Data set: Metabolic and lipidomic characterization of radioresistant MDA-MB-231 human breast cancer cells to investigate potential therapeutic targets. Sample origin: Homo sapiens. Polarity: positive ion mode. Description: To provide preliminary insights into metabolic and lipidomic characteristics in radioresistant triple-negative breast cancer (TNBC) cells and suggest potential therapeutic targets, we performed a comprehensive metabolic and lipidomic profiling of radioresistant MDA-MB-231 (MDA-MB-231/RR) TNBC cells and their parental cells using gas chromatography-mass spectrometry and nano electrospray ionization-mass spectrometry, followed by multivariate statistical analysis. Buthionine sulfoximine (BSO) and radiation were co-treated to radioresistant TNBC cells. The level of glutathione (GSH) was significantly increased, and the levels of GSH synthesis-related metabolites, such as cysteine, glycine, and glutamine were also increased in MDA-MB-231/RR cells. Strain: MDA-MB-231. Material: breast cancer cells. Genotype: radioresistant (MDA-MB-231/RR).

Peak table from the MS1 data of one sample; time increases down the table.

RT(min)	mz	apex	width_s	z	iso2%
1.52	734.0	1.9e4	2	-	-
1.52	616.9	1.8e4	2	-	-
1.52	615.9	1.8e4	1	-	-
1.52	613.5	1.7e4	1	-	-
1.52	612.9	1.7e4	2	-	-
1.52	619.5	1.7e4	1	-	-
1.52	618.2	1.7e4	2	-	-
1.52	617.5	1.6e4	5	-	-
1.52	618.9	1.6e4	1	-	-
1.52	617.2	1.6e4	1	-	-
1.53	507.0	2.7e4	1	-	-
1.53	615.3	2.2e4	2	-	-
1.54	593.0	3.5e4	1	1	-
1.54	632.9	3.4e4	1	1	-
1.54	616.9	3.3e4	1	1	-
1.54	629.0	3.3e4	1	1	-
1.54	576.3	2.9e4	1	-	-
1.54	613.0	2.8e4	1	-	-
1.54	598.7	2.7e4	1	-	-
1.54	576.6	2.7e4	1	-	-
1.54	630.8	2.6e4	1	-	-
1.54	608.3	2.6e4	1	-	-
1.54	631.3	2.5e4	1	-	-
1.54	599.2	2.4e4	7	-	-
1.54	592.2	2.4e4	1	-	-
1.54	577.1	2.4e4	2	-	-
1.54	612.4	2.1e4	1	1	-
1.54	823.8	2.1e4	1	-	-
1.54	599.0	2.0e4	2	-	-
1.54	688.0	2.0e4	1	1	-
1.54	630.4	1.9e4	1	-	-
1.54	598.5	1.9e4	1	-	-
1.54	607.4	1.8e4	7	-	-
1.54	564.6	1.8e4	1	-	-
1.54	627.3	1.8e4	8	-	-
1.54	599.8	1.8e4	2	-	-
1.54	618.3	1.8e4	1	-	-
1.54	703.9	1.8e4	2	1	-
1.54	632.3	1.7e4	1	-	-
1.54	633.4	1.7e4	2	-	-
